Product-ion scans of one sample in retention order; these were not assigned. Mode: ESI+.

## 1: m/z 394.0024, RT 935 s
(134.0944) 10 / (157.0570) 2 / (181.0555) 2 / (183.1174) 2 / (185.0683) 2 / (197.0711) 3 / (199.0269) 5 / (200.0585) 3 / (209.1328) 4 / (211.0818) 6 / (213.0657) 3 / (225.1520) 3 / (227.1252) 3 / (241.1828) 5 / (251.1183) 6 / (253.1589) 4 / (265.1341) 3 / (267.1244) 25 / (268.1243) 100 / (269.1316) 30 / (270.1533) 4 / (283.1654) 5 / (291.1888) 3 / (297.2113) 3 / (309.1679) 4 / (323.2182) 10 / (335.2303) 14 / (336.2822) 6

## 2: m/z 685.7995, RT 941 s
(195.9905) 19 / (310.2091) 21 / (317.1782) 51 / (381.1107) 8 / (389.1474) 60 / (400.0527) 17 / (411.2091) 28 / (429.1474) 29 / (429.8553) 4 / (430.1453) 14 / (458.2089) 17 / (469.4580) 9 / (480.3653) 11 / (482.3969) 42 / (511.2092) 14 / (513.3239) 4 / (513.6776) 29 / (515.2407) 17 / (549.4273) 8 / (601.3047) 22 / (606.4602) 100 / (607.5840) 14 / (621.2722) 63 / (627.4890) 10 / (629.2697) 10 / (640.6165) 29 / (643.3026) 30 / (649.2719) 40 / (649.8080) 13 / (655.7731) 28 / (659.6479) 88 / (667.1472) 41 / (675.2706) 12 / (676.7567) 55

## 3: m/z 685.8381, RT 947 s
(283.1467) 22 / (329.1454) 26 / (355.1064) 19 / (365.1601) 18 / (371.2068) 46 / (387.1945) 25 / (427.1924) 19 / (428.3860) 18 / (429.2802) 100 / (430.0896) 20 / (430.3414) 15 / (447.1905) 18 / (494.2109) 27 / (512.2721) 18 / (515.3562) 18 / (586.3345) 29 / (593.7720) 16 / (597.3432) 20 / (601.4557) 21 / (611.3712) 69 / (613.3654) 47 / (615.6007) 21 / (621.3034) 17 / (639.7413) 16 / (640.2518) 36 / (648.2462) 23 / (648.5152) 32 / (650.3890) 29 / (665.3726) 19 / (666.3784) 19 / (668.2797) 35 / (674.3594) 33 / (676.4598) 16 / (676.8630) 16 / (681.3926) 40 / (683.4197) 30

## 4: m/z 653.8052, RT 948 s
(271.1357) 11 / (313.1816) 42 / (314.1569) 7 / (317.2024) 5 / (329.1826) 26 / (330.2139) 7 / (371.1866) 100 / (372.2092) 22 / (373.2312) 6

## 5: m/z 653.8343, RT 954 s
(271.1118) 11 / (311.1036) 2 / (313.1425) 31 / (314.1169) 6 / (317.1600) 15 / (329.1508) 22 / (330.1270) 2 / (371.1763) 100 / (372.2017) 20 / (373.2155) 10 / (552.1791) 2 / (552.4359) 7 / (553.3367) 2 / (592.4889) 2 / (595.3342) 3 / (596.3992) 3 / (617.4906) 2 / (619.4254) 4 / (635.5176) 6 / (636.5299) 3

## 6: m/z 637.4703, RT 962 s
(253.0946) 2 / (295.1472) 14 / (296.1830) 2 / (297.1050) 13 / (313.1088) 3 / (355.2084) 44 / (356.1480) 5 / (519.4224) 20 / (520.3592) 7 / (535.3710) 4 / (577.4130) 100 / (578.4368) 29 / (579.4747) 4 / (599.3584) 3 / (600.4500) 5 / (617.4058) 3 / (619.5267) 2 / (620.3652) 4

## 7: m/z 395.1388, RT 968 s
(134.0604) 13 / (135.1284) 4 / (147.1092) 4 / (161.0967) 5 / (173.0744) 11 / (175.1219) 5 / (177.0753) 8 / (185.1181) 4 / (189.1278) 4 / (195.0389) 4 / (199.1370) 5 / (201.1283) 6 / (215.1517) 10 / (227.1497) 6 / (229.1212) 9 / (243.1205) 6 / (251.1172) 13 / (253.1645) 7 / (255.0974) 5 / (267.1658) 5 / (268.1100) 19 / (269.1386) 100 / (270.1359) 19 / (271.1520) 14 / (283.1839) 6 / (293.1562) 8 / (297.1368) 6 / (299.2860) 4 / (311.1928) 18 / (322.1200) 4 / (323.2548) 7 / (325.1698) 10 / (335.2203) 8 / (337.2380) 10 / (377.2951) 26 / (378.2993) 8

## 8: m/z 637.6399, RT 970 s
(237.1377) 5 / (253.1294) 2 / (295.1484) 15 / (296.2014) 3 / (297.1491) 13 / (298.1890) 3 / (313.1660) 7 / (339.1660) 5 / (355.1430) 58 / (356.1559) 6 / (519.4087) 23 / (520.3380) 6 / (521.3140) 2 / (535.3931) 3 / (536.4319) 4 / (553.2004) 2 / (560.5011) 3 / (577.3945) 100 / (578.3779) 39 / (579.3574) 9 / (591.3408) 2 / (616.8033) 2 / (620.3280) 2

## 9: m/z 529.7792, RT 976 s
(237.1353) 3 / (273.2744) 3 / (315.1653) 10 / (316.1767) 6 / (317.1426) 4 / (317.3750) 3 / (334.1787) 4 / (435.3431) 16 / (436.4313) 3 / (475.3666) 2 / (482.3354) 3 / (488.2968) 3 / (493.3600) 57 / (494.3008) 13 / (494.4358) 3 / (502.0536) 3 / (511.3796) 100 / (512.3923) 16 / (513.4039) 7

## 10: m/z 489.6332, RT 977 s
(136.8346) 4 / (137.0392) 23 / (147.0912) 5 / (149.0744) 5 / (155.0103) 11 / (159.1167) 4 / (160.0626) 3 / (161.1096) 9 / (163.0997) 9 / (165.1328) 21 / (169.0108) 6 / (173.0939) 19 / (174.0540) 5 / (174.9762) 5 / (177.0994) 12 / (183.0912) 13 / (187.0893) 7 / (188.1808) 3 / (201.1049) 10 / (211.1748) 5 / (213.1502) 4 / (215.1202) 20 / (229.1961) 10 / (231.1221) 4 / (239.1061) 30 / (248.1738) 4 / (257.1483) 53 / (258.1084) 12 / (275.1353) 100 / (276.1968) 23 / (293.1353) 44 / (294.1476) 8 / (434.2408) 4 / (471.1099) 4 / (471.3634) 18 / (471.5572) 7

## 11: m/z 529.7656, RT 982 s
(259.2003) 6 / (271.1469) 6 / (291.3633) 8 / (315.0854) 8 / (317.2257) 11 / (321.2010) 5 / (327.0903) 5 / (342.3029) 6 / (349.1229) 10 / (378.1932) 10 / (384.2014) 23 / (395.1766) 13 / (395.3639) 5 / (435.3477) 14 / (436.2195) 5 / (451.1673) 6 / (462.3344) 6 / (473.3648) 17 / (483.0411) 8 / (483.3163) 7 / (485.2314) 14 / (493.3923) 43 / (494.2869) 24 / (495.2557) 6 / (496.2645) 6 / (499.3676) 10 / (502.4294) 7 / (509.6092) 5 / (510.4468) 22 / (511.3545) 100 / (512.3999) 32 / (513.5197) 17 / (514.1938) 5 / (515.5894) 5 / (516.5217) 5 / (519.8927) 7

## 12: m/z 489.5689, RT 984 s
(137.0364) 24 / (141.0799) 6 / (145.0421) 6 / (147.0206) 8 / (149.1035) 5 / (155.0666) 11 / (158.9929) 5 / (163.1309) 8 / (165.0928) 21 / (169.0615) 9 / (171.0960) 8 / (173.1154) 10 / (175.0820) 6 / (177.1555) 5 / (183.0412) 6 / (187.1500) 9 / (191.0970) 8 / (213.1326) 8 / (215.1314) 22 / (229.1767) 17 / (230.1546) 5 / (239.1693) 24 / (240.0718) 6 / (257.1637) 75 / (258.1718) 9 / (275.1598) 100 / (276.1134) 20 / (293.1819) 43 / (379.3008) 6 / (389.2926) 5 / (445.1812) 7 / (471.3483) 30 / (471.5203) 7 / (472.3847) 14 / (473.4396) 5 / (487.3446) 46

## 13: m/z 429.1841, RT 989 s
(165.0473) 29 / (175.1095) 23 / (177.1698) 19 / (185.0567) 28 / (189.0120) 24 / (239.1635) 19 / (257.1858) 28 / (259.1534) 36 / (261.0873) 94 / (262.0540) 18 / (267.0952) 22 / (272.1470) 18 / (273.1132) 24 / (285.1056) 20 / (301.1411) 47 / (311.2240) 28 / (314.9771) 32 / (315.2222) 32 / (317.0937) 31 / (325.1154) 27 / (327.1787) 20 / (345.1789) 35 / (378.7414) 19 / (381.2895) 34 / (382.3264) 23 / (384.2277) 39 / (385.1194) 24 / (391.1919) 26 / (392.2285) 26 / (408.9615) 20 / (409.2967) 100 / (410.2618) 87 / (411.3525) 73 / (412.2267) 23 / (415.8030) 20 / (427.3164) 31

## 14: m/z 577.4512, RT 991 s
(237.0956) 7 / (238.9906) 2 / (253.0885) 18 / (280.2538) 6 / (295.1744) 75 / (296.1357) 7 / (299.1043) 11 / (324.1218) 3 / (326.2292) 5 / (393.0587) 2 / (405.2646) 3 / (437.1339) 3 / (519.2916) 4 / (531.3213) 3 / (532.4115) 3 / (534.2663) 2 / (535.3639) 100 / (536.3589) 32 / (537.3599) 2 / (550.2242) 2 / (558.4427) 5 / (559.2500) 8 / (560.3589) 4 / (561.4558) 4 / (575.3603) 13 / (575.7278) 3

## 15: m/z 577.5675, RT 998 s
(195.0894) 6 / (237.0712) 6 / (242.0994) 3 / (253.0933) 23 / (254.0529) 3 / (255.1168) 4 / (280.2106) 6 / (295.1801) 60 / (296.1835) 7 / (298.1330) 3 / (304.2143) 3 / (322.2997) 3 / (324.1748) 4 / (326.2192) 7 / (327.2026) 5 / (357.2351) 3 / (379.3640) 3 / (393.1065) 4 / (395.2228) 4 / (440.2101) 3 / (441.3753) 3 / (481.7814) 3 / (515.3348) 3 / (531.3199) 5 / (532.0845) 3 / (535.3617) 100 / (536.3605) 26 / (537.3225) 10 / (548.3546) 4 / (557.4957) 4 / (558.3159) 11 / (558.5848) 7 / (559.4055) 11 / (560.4386) 14 / (561.4630) 5 / (575.3425) 64

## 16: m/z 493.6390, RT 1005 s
(147.1034) 7 / (161.0573) 5 / (163.1366) 5 / (165.1133) 6 / (167.0398) 5 / (173.1695) 6 / (175.0423) 4 / (217.2031) 12 / (239.1544) 4 / (241.2273) 7 / (243.2109) 32 / (244.1896) 8 / (259.1091) 8 / (261.1913) 36 / (262.2686) 8 / (264.2914) 5 / (269.0660) 6 / (277.1879) 46 / (278.1793) 20 / (279.2066) 32 / (280.2258) 7 / (295.2043) 28 / (296.1844) 17 / (313.0915) 5 / (337.1158) 7 / (363.1326) 5 / (381.2086) 68 / (382.2638) 13 / (407.3486) 6 / (447.2725) 5 / (449.3191) 7 / (473.2801) 5 / (474.4387) 9 / (475.4082) 100 / (476.3727) 29 / (477.3994) 7

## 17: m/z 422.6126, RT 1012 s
(134.0876) 20 / (148.1220) 10 / (195.0037) 3 / (296.1232) 5 / (322.2350) 7 / (323.2118) 4 / (336.2592) 100 / (337.2501) 30 / (338.2712) 7 / (350.2328) 7 / (351.1759) 6

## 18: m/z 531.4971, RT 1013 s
(158.0215) 10 / (190.9592) 14 / (194.9678) 16 / (233.0218) 15 / (235.2408) 14 / (279.0403) 21 / (285.0233) 13 / (315.2407) 6 / (317.1131) 21 / (319.2418) 7 / (335.1005) 14 / (343.8340) 7 / (349.0845) 13 / (350.0840) 15 / (376.0873) 8 / (400.2414) 17 / (401.3034) 9 / (403.0840) 8 / (417.3356) 19 / (417.9597) 9 / (435.1621) 24 / (435.3774) 6 / (446.7093) 10 / (462.2419) 20 / (468.2406) 7 / (473.0224) 12 / (474.3035) 10 / (485.0625) 13 / (512.3972) 16 / (513.3463) 100 / (513.5267) 49 / (514.3536) 18 / (514.5580) 6 / (514.9502) 34 / (515.3517) 60 / (529.4979) 10

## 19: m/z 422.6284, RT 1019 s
(120.0813) 2 / (134.1169) 12 / (148.1300) 10 / (296.3071) 3 / (322.2371) 8 / (323.2278) 3 / (336.2556) 100 / (337.2363) 28 / (338.1856) 2 / (350.2622) 12 / (351.2733) 6 / (352.3308) 2

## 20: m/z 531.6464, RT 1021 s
(161.9560) 5 / (165.0536) 6 / (195.0479) 10 / (208.9800) 5 / (251.0330) 5 / (278.0872) 6 / (279.2244) 26 / (281.1352) 5 / (288.0349) 5 / (309.2162) 6 / (317.1600) 13 / (319.1414) 5 / (333.2293) 7 / (349.1751) 32 / (350.2274) 5 / (385.3846) 5 / (400.2613) 14 / (452.4501) 6 / (456.2385) 5 / (459.3045) 11 / (476.4882) 6 / (480.4475) 8 / (485.1858) 13 / (486.2578) 8 / (489.3180) 9 / (490.3477) 5 / (498.3346) 5 / (511.4588) 6 / (512.5262) 11 / (513.3040) 19 / (513.5173) 7 / (514.1642) 5 / (514.4219) 11 / (515.4652) 100 / (516.2602) 9 / (529.6075) 8

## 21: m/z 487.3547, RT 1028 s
(163.0941) 19 / (177.0259) 23 / (187.1133) 15 / (230.9856) 13 / (243.0165) 16 / (256.2251) 18 / (257.2696) 23 / (285.0963) 14 / (287.1467) 11 / (301.1085) 19 / (305.0952) 100 / (306.2056) 16 / (329.2766) 17 / (331.1423) 18 / (337.2160) 14 / (339.2476) 16 / (358.3385) 12 / (360.2285) 19 / (397.2777) 12 / (435.3366) 20 / (437.3503) 26 / (438.4148) 20 / (439.3700) 18 / (441.2246) 36 / (442.3669) 19 / (443.1647) 15 / (444.3081) 12 / (445.2638) 14 / (467.3522) 16 / (468.3213) 21 / (469.3716) 18 / (470.4347) 13 / (471.1646) 31 / (471.4191) 24 / (485.2618) 42 / (485.8446) 13

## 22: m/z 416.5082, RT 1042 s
(196.0164) 4 / (221.0756) 2 / (234.0209) 4 / (235.0904) 3 / (236.0925) 3 / (237.1199) 3 / (248.1087) 8 / (249.0096) 4 / (250.0788) 18 / (251.0947) 5 / (262.0764) 12 / (263.1113) 13 / (264.1265) 5 / (276.0954) 100 / (277.0860) 22 / (278.0133) 2 / (290.0980) 7 / (291.0805) 7 / (302.1686) 2 / (318.1744) 16 / (319.1556) 4 / (344.1691) 7 / (345.2343) 5 / (358.1723) 26 / (359.1374) 8 / (372.1416) 3 / (373.2396) 4 / (374.1647) 9 / (375.2026) 2

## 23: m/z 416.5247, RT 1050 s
(195.0741) 5 / (196.0042) 6 / (223.0739) 6 / (234.0573) 5 / (235.1078) 3 / (248.0364) 10 / (248.9925) 3 / (250.1011) 21 / (251.0892) 3 / (261.1229) 2 / (262.0775) 22 / (263.0270) 10 / (264.0582) 2 / (276.0977) 100 / (277.0850) 22 / (289.2117) 4 / (290.1844) 6 / (291.1060) 7 / (292.2067) 2 / (302.1778) 3 / (305.1554) 3 / (318.1093) 11 / (319.1405) 3 / (330.1859) 3 / (344.1614) 10 / (345.0948) 6 / (345.2395) 3 / (358.2280) 31 / (359.1373) 7 / (371.2703) 6 / (372.1497) 5 / (373.2233) 5 / (374.2137) 11 / (386.2248) 3 / (389.2018) 3 / (399.1444) 3

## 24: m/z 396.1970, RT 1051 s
(131.1539) 6 / (134.0579) 20 / (134.1723) 3 / (135.0896) 6 / (144.1392) 3 / (185.0725) 4 / (186.2405) 5 / (200.0243) 4 / (201.0739) 6 / (251.0795) 3 / (268.1504) 7 / (269.1700) 15 / (270.0963) 5 / (282.1428) 4 / (284.2991) 15 / (294.1024) 3 / (297.1517) 5 / (302.0918) 6 / (311.1704) 14 / (312.0298) 4 / (320.2095) 3 / (322.1621) 5 / (323.2350) 25 / (324.2026) 4 / (335.3671) 3 / (340.3389) 100 / (341.3129) 23 / (348.2186) 7 / (349.1393) 12 / (350.1310) 3 / (376.1905) 3 / (376.8864) 5 / (377.2909) 22 / (377.8247) 5 / (378.1949) 4 / (394.2861) 18

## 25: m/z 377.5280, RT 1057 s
(155.0060) 3 / (157.1105) 4 / (183.0900) 11 / (185.1146) 6 / (195.0807) 7 / (197.1020) 8 / (199.1575) 8 / (209.0991) 5 / (211.0952) 8 / (213.1417) 4 / (223.1555) 6 / (225.1222) 4 / (227.1083) 10 / (237.1718) 9 / (251.1398) 56 / (252.1827) 11 / (253.1653) 19 / (254.1356) 4 / (265.1773) 9 / (267.1791) 3 / (269.1905) 6 / (270.1390) 4 / (279.1399) 6 / (283.2360) 17 / (284.3192) 4 / (293.1833) 100 / (294.1727) 26 / (295.1763) 4 / (297.2390) 15 / (298.1447) 4 / (307.1716) 30 / (308.1927) 3 / (309.2198) 4 / (311.1242) 4 / (321.1857) 4 / (335.2110) 11

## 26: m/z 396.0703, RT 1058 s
(134.0424) 100 / (135.0805) 7 / (213.0416) 7 / (251.1662) 14 / (252.1487) 13 / (256.1679) 7 / (268.1760) 19 / (269.1711) 34 / (270.1940) 10 / (282.1982) 12 / (283.0939) 8 / (293.1970) 6 / (302.1697) 9 / (303.1813) 11 / (307.1298) 9 / (309.2133) 6 / (310.3275) 6 / (311.0907) 61 / (312.0460) 13 / (322.2820) 20 / (323.2191) 74 / (324.2272) 11 / (326.8299) 9 / (334.1332) 7 / (337.2313) 16 / (340.3693) 48 / (341.3047) 9 / (348.2631) 15 / (349.3915) 8 / (376.1423) 8 / (376.7671) 9 / (377.2523) 55 / (378.2570) 7 / (379.3431) 7 / (379.9430) 7 / (394.2231) 12

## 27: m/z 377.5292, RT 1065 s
(154.9833) 6 / (157.1041) 5 / (159.1172) 7 / (183.1373) 7 / (185.1422) 11 / (195.1598) 8 / (197.1368) 11 / (199.0251) 6 / (209.0267) 6 / (210.1209) 5 / (211.1345) 6 / (213.1129) 7 / (223.1317) 10 / (225.0871) 6 / (227.1666) 9 / (237.1036) 6 / (239.0807) 5 / (251.1158) 43 / (252.1366) 8 / (253.1652) 23 / (254.0835) 7 / (265.1628) 9 / (269.2101) 13 / (279.1951) 12 / (283.1998) 20 / (293.1798) 100 / (294.2354) 15 / (295.2284) 7 / (297.1760) 12 / (307.1718) 18 / (308.2585) 9 / (311.1802) 6 / (321.2728) 6 / (335.2607) 11 / (336.1761) 5 / (359.1162) 5

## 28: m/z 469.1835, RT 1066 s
(198.9673) 20 / (242.8852) 17 / (299.1512) 15 / (300.1830) 28 / (311.0444) 32 / (317.2277) 13 / (326.1865) 20 / (327.1776) 29 / (328.1294) 28 / (329.1664) 15 / (333.2316) 16 / (336.1175) 14 / (337.1703) 48 / (338.1711) 14 / (339.1740) 100 / (340.1700) 21 / (341.1895) 37 / (355.0967) 42 / (385.2002) 25 / (386.2038) 22 / (392.2153) 19 / (398.2643) 20 / (399.2708) 14 / (406.2245) 52 / (412.1743) 17 / (412.7223) 13 / (419.2375) 19 / (420.1997) 25 / (420.7234) 16 / (426.2479) 13 / (427.2411) 14 / (427.8387) 13 / (434.2563) 42 / (441.3177) 14 / (441.7621) 22 / (451.1958) 16

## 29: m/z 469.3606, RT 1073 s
(188.9136) 14 / (300.2142) 52 / (300.7260) 18 / (327.1542) 26 / (328.1654) 46 / (329.1409) 19 / (334.1227) 23 / (335.1153) 23 / (336.1649) 14 / (337.0758) 35 / (338.0935) 25 / (339.1333) 100 / (340.1509) 16 / (341.1188) 39 / (378.2017) 24 / (385.1677) 13 / (386.1817) 23 / (391.2733) 14 / (397.2165) 14 / (398.1271) 15 / (399.1911) 15 / (405.1920) 25 / (406.2363) 14 / (412.6925) 18 / (413.2170) 18 / (413.7517) 15 / (419.7123) 28 / (420.2715) 17 / (426.2456) 17 / (426.7500) 17 / (427.1963) 20 / (432.7560) 18 / (433.2479) 21 / (434.2398) 30 / (441.2147) 25 / (445.8183) 17

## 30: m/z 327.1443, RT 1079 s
(131.0782) 8 / (151.1782) 7 / (186.2263) 100 / (187.2382) 19 / (210.0490) 6 / (217.0843) 8 / (239.0794) 7 / (244.9697) 6 / (257.1141) 7 / (263.2379) 11 / (264.0917) 9 / (265.1018) 10 / (266.0844) 7 / (269.0829) 5 / (271.0873) 7 / (275.2074) 6 / (276.1725) 23 / (278.0532) 7 / (279.1248) 10 / (280.0921) 7 / (283.0009) 6 / (284.1010) 10 / (285.0989) 18 / (285.9638) 6 / (290.0675) 8 / (291.1413) 11 / (293.1030) 16 / (299.1105) 8 / (300.1248) 9 / (303.8138) 7 / (304.6993) 7 / (305.7743) 11 / (306.6909) 8 / (308.9957) 6 / (313.1162) 5 / (322.8449) 7

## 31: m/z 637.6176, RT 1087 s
(234.0711) 21 / (297.3008) 15 / (301.1535) 33 / (302.1195) 16 / (303.1197) 20 / (335.3046) 21 / (337.2370) 42 / (357.2011) 87 / (358.1554) 22 / (359.1818) 100 / (360.2745) 21 / (397.2719) 17 / (478.4958) 20 / (496.2093) 19 / (548.5844) 15 / (575.0074) 15 / (580.4595) 17 / (583.1815) 31 / (593.3986) 17 / (595.0164) 21 / (596.7117) 21 / (612.7077) 47 / (613.3475) 21 / (614.5543) 15 / (617.1436) 16 / (617.4966) 20 / (618.7527) 20 / (619.8171) 19 / (620.2789) 25 / (620.5209) 44 / (626.0856) 31 / (627.0738) 23 / (627.4070) 22 / (627.8429) 15 / (628.3547) 33 / (630.0209) 22

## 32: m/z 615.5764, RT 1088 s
(185.0770) 9 / (243.1928) 6 / (255.2058) 5 / (333.2297) 9 / (337.2278) 12 / (339.2897) 13 / (357.3102) 5 / (367.2310) 5 / (391.3065) 6 / (399.2636) 6 / (403.2274) 8 / (415.2820) 8 / (435.3911) 5 / (441.3522) 5 / (467.3174) 5 / (473.2726) 5 / (475.2959) 11 / (491.3296) 11 / (492.3293) 5 / (503.3979) 7 / (505.3871) 13 / (517.3018) 7 / (519.3864) 6 / (523.4645) 24 / (524.3320) 7 / (524.5468) 6 / (541.4445) 10 / (542.4119) 7 / (557.4003) 10 / (570.3888) 7 / (591.4866) 5 / (596.0631) 5 / (596.5480) 19 / (597.4464) 100 / (598.4258) 52 / (607.2972) 5

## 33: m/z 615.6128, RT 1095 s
(227.1997) 5 / (297.1105) 8 / (311.2119) 5 / (318.2326) 4 / (329.2829) 5 / (335.3111) 10 / (337.1988) 6 / (339.1418) 9 / (351.2518) 6 / (368.3515) 5 / (371.2556) 4 / (447.3441) 5 / (461.3348) 4 / (473.3994) 8 / (487.4127) 4 / (489.3083) 8 / (491.3802) 9 / (505.4250) 10 / (517.3502) 10 / (523.4990) 20 / (531.2980) 4 / (541.3573) 10 / (542.4426) 12 / (545.3708) 11 / (548.6781) 5 / (569.2131) 5 / (579.3215) 7 / (583.3254) 5 / (591.8735) 5 / (592.4989) 5 / (593.3408) 6 / (596.4282) 13 / (597.4209) 100 / (598.3932) 47 / (598.5923) 6 / (613.2986) 6

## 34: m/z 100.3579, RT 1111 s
(100.0243) 20 / (100.4402) 100

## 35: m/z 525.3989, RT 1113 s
(331.9837) 49 / (387.0218) 37 / (397.7719) 54 / (414.1164) 31 / (431.1219) 36 / (439.7989) 30 / (444.0356) 75 / (444.7163) 32 / (445.1229) 64 / (463.2520) 46 / (466.0423) 77 / (478.9262) 44 / (479.7941) 48 / (480.7784) 48 / (482.9724) 68 / (484.8599) 33 / (485.9578) 38 / (490.3325) 69 / (497.6927) 81 / (498.2182) 55 / (499.5677) 35 / (500.8702) 49 / (501.5903) 59 / (501.8124) 50 / (503.1067) 100 / (504.2457) 96 / (504.6737) 79 / (505.6878) 65 / (505.9297) 46 / (506.5301) 42 / (506.7986) 47 / (507.5199) 69 / (508.5168) 92 / (517.0096) 63 / (517.6053) 31 / (521.8201) 41

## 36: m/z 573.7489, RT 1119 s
(504.4518) 4 / (510.6736) 5 / (511.0524) 4 / (511.6917) 13 / (512.8261) 10 / (513.2435) 4 / (513.7091) 82 / (514.1823) 6 / (514.4125) 5 / (514.7225) 14 / (515.1565) 6 / (525.7309) 18 / (526.1943) 6 / (526.8636) 8 / (527.2512) 7 / (527.7321) 100 / (528.1174) 13 / (528.7703) 21 / (531.5376) 8 / (531.7891) 9 / (532.1305) 15 / (532.4323) 10 / (532.5830) 4 / (532.8378) 7 / (533.1082) 16 / (533.3323) 10 / (533.6735) 13 / (534.0643) 14 / (534.5801) 8 / (535.3851) 8 / (535.8052) 6 / (537.7651) 5 / (538.7260) 4 / (545.6265) 4 / (547.6675) 5 / (564.1764) 6

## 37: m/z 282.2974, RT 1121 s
(111.0606) 14 / (134.1133) 7 / (135.0588) 15 / (149.1573) 12 / (156.0838) 8 / (163.0927) 10 / (165.0469) 9 / (171.0846) 10 / (177.0979) 11 / (179.9575) 14 / (181.0697) 12 / (184.0157) 7 / (191.1746) 6 / (198.1755) 8 / (204.9708) 6 / (209.0875) 11 / (212.2716) 6 / (219.9673) 29 / (236.9415) 6 / (239.7454) 6 / (245.2645) 16 / (247.1915) 100 / (248.3036) 12 / (249.0253) 6 / (259.8596) 13 / (260.8822) 12 / (263.1856) 46 / (264.0247) 6 / (265.2114) 74 / (266.2368) 7 / (266.9560) 16 / (276.7717) 8 / (278.8031) 7 / (280.2876) 9

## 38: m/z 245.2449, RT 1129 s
(120.0569) 28 / (121.0179) 10 / (171.0214) 9 / (172.9545) 100 / (174.9279) 5 / (184.1208) 7 / (202.0000) 10 / (202.9004) 7 / (203.0571) 5 / (203.8327) 5 / (214.1799) 6 / (217.1194) 31 / (225.8023) 7 / (225.9613) 4 / (226.1344) 4 / (229.0679) 15 / (234.9901) 7 / (237.9622) 4

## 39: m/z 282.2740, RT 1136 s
(109.1212) 7 / (121.0803) 20 / (131.0841) 12 / (137.0132) 9 / (147.0212) 7 / (149.0902) 10 / (153.0129) 11 / (163.1076) 9 / (170.1056) 8 / (171.1018) 9 / (179.9946) 24 / (181.0320) 10 / (182.1887) 6 / (198.1524) 7 / (202.0043) 9 / (205.1240) 20 / (212.1848) 11 / (221.9853) 23 / (240.8980) 10 / (241.7860) 7 / (242.8970) 11 / (245.1202) 11 / (246.2328) 7 / (247.2181) 91 / (254.7808) 6 / (254.9766) 16 / (257.8049) 8 / (259.7537) 21 / (260.7521) 7 / (263.1125) 24 / (264.1051) 9 / (264.3336) 8 / (264.7697) 7 / (265.2631) 100 / (266.0931) 12 / (280.6903) 10

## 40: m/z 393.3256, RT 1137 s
(134.0823) 25 / (148.9456) 31 / (173.0883) 11 / (199.0349) 16 / (211.0487) 11 / (228.2582) 12 / (251.1408) 36 / (267.1252) 13 / (268.1097) 100 / (269.2031) 38 / (278.7335) 11 / (279.0710) 17 / (281.1416) 15 / (309.1476) 16 / (322.2085) 31 / (323.1608) 16 / (328.8082) 23 / (333.0752) 12 / (334.1309) 38 / (335.1032) 22 / (348.9942) 10 / (349.8720) 21 / (351.1417) 15 / (352.7306) 11 / (365.7608) 20 / (369.1216) 17 / (370.6788) 17 / (371.0584) 15 / (372.3215) 12 / (373.7218) 23 / (375.2344) 15 / (376.2205) 31 / (377.2088) 19 / (378.2250) 18 / (380.0399) 17 / (381.0067) 15

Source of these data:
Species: Fungi
Acquired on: amaZon X
Study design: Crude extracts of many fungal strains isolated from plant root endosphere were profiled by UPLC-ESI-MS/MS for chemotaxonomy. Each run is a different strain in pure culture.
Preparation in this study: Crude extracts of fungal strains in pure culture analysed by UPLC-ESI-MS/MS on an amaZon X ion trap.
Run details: method: UPLC-ESI-MS/MS, amaZon X; setting: root endosphere isolate; material: crude extract of pure fungal culture
Title: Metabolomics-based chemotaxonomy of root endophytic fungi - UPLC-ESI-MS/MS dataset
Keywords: Endophytes, Fungi
